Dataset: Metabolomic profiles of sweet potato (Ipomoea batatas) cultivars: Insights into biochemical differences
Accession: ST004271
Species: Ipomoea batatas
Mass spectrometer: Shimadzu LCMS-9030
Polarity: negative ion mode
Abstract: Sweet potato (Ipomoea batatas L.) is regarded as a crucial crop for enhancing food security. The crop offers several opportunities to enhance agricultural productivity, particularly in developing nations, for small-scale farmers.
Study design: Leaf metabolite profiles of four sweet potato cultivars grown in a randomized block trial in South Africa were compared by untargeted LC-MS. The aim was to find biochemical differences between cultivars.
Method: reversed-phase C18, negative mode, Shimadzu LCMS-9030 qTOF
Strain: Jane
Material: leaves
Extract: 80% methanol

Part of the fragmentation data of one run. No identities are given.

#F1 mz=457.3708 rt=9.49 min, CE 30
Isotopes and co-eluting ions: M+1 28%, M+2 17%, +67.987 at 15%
S above 30% of base peak	385.3154; 457.3714
M 5-30%	313.2597; 331.2671; 367.3056
W below 5%	131.0164

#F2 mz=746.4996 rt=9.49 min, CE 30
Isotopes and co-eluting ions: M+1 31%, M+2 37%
S above 30% of base peak	710.5255

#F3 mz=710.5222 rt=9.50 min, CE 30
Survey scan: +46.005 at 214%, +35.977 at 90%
S above 30% of base peak	319.3040

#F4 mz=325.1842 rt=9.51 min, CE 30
S above 30% of base peak	183.0111; 325.1820

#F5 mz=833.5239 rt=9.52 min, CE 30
S above 30% of base peak	833.5216
M 5-30%	661.6592

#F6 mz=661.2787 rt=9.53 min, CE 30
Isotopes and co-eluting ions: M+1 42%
S above 30% of base peak	152.9958; 171.0055; 227.0336; 255.2339; 433.2367; 661.2763

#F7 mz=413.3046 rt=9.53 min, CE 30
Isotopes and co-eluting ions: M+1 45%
S above 30% of base peak	145.0290; 413.3100
M 5-30%	118.0434; 119.0488

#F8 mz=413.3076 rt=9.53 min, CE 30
S above 30% of base peak	145.0300; 413.3053

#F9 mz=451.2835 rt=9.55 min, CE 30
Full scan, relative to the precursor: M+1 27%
S above 30% of base peak	283.2648

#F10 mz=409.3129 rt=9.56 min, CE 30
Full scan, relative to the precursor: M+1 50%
S above 30% of base peak	409.3124

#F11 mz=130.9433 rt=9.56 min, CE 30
S above 30% of base peak	100.9336

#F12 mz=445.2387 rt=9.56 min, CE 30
S above 30% of base peak	277.2163

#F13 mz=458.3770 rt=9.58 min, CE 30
S above 30% of base peak	386.3193; 458.3785

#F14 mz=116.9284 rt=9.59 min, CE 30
S above 30% of base peak	100.9256

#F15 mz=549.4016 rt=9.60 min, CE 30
S above 30% of base peak	517.3544

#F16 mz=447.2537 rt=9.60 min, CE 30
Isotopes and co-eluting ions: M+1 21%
S above 30% of base peak	279.2330

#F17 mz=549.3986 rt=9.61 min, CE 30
S above 30% of base peak	517.3530

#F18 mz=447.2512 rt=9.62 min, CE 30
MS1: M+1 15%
S above 30% of base peak	279.2329

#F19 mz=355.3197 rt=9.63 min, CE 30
S above 30% of base peak	309.3168
M 5-30%	355.3227

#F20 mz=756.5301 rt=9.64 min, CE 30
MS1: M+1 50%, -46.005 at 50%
S above 30% of base peak	710.5190

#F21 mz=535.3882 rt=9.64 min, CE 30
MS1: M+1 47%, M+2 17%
S above 30% of base peak	228.1642

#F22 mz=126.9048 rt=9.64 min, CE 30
S above 30% of base peak	126.9048

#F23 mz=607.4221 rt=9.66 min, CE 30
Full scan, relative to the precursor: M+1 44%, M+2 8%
S above 30% of base peak	246.9986; 296.3018

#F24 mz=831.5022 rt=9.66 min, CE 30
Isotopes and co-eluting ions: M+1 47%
S above 30% of base peak	831.5035

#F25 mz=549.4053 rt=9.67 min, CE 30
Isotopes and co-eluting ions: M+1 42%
S above 30% of base peak	517.3464; 517.3662

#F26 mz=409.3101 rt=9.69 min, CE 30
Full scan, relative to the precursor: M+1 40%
S above 30% of base peak	409.3127
M 5-30%	335.2395

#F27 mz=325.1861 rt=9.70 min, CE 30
S above 30% of base peak	183.0126; 325.1839

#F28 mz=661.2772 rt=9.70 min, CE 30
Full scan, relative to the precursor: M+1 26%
S above 30% of base peak	152.9956; 171.0066; 255.2340; 433.2386

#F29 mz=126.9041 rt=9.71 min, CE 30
S above 30% of base peak	126.9050

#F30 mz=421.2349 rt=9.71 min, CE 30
S above 30% of base peak	110.9847

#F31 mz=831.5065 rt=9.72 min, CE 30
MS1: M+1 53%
S above 30% of base peak	831.5007
M 5-30%	320.8033

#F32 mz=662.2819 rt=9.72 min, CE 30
S above 30% of base peak	152.9961; 171.0046; 255.2323
M 5-30%	253.7775

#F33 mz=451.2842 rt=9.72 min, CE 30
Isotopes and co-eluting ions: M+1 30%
S above 30% of base peak	283.2641

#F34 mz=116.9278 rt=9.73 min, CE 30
S above 30% of base peak	100.9250

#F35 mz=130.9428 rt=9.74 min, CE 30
S above 30% of base peak	100.9335

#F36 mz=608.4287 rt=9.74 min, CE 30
S above 30% of base peak	155.8512

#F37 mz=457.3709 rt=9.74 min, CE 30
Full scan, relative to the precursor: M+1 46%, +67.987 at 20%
S above 30% of base peak	385.3148; 457.3728
M 5-30%	313.2561; 386.0522
W below 5%	385.9278

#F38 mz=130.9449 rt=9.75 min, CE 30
S above 30% of base peak	100.9326

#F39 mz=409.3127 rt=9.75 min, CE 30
S above 30% of base peak	409.3109
M 5-30%	177.6857

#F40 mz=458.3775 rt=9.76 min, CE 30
S above 30% of base peak	386.3170; 458.3740

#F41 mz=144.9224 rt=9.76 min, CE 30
S above 30% of base peak	113.2965

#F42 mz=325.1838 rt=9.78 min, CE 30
S above 30% of base peak	183.0116; 325.1835

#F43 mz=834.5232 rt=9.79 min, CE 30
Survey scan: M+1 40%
S above 30% of base peak	834.5267

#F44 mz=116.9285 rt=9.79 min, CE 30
S above 30% of base peak	100.9250

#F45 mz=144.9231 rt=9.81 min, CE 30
S above 30% of base peak	100.9329

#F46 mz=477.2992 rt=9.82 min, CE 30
S above 30% of base peak	309.2804
M 5-30%	366.2443

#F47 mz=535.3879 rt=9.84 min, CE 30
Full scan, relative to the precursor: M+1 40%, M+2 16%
S above 30% of base peak	489.3782

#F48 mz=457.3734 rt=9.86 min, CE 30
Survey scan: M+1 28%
S above 30% of base peak	385.3157
M 5-30%	313.2571; 367.3018; 457.3723

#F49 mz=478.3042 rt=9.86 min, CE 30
S above 30% of base peak	309.2791; 310.2830

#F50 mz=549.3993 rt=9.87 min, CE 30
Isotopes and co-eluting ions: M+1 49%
S above 30% of base peak	252.1113; 284.1485

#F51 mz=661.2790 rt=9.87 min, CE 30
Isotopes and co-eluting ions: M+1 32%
S above 30% of base peak	152.9956; 171.0061; 255.2325; 433.2356; 661.2767

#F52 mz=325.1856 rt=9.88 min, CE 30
S above 30% of base peak	183.0121; 325.1837

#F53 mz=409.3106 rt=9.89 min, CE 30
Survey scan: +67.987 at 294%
S above 30% of base peak	409.3114

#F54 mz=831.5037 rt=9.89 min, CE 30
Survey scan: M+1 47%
S above 30% of base peak	831.5005

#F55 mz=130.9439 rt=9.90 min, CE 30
S above 30% of base peak	100.9335

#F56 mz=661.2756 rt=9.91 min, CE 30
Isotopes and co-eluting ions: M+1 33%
S above 30% of base peak	152.9956; 171.0057; 255.2333; 433.2358

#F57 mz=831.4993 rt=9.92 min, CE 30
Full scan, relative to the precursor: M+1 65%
S above 30% of base peak	831.5023

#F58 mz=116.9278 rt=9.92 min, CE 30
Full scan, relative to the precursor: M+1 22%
S above 30% of base peak	100.9264

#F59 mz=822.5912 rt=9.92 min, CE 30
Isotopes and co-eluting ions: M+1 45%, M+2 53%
S above 30% of base peak	786.6058
M 5-30%	765.4109

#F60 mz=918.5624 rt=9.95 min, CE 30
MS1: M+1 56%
S above 30% of base peak	130.9439
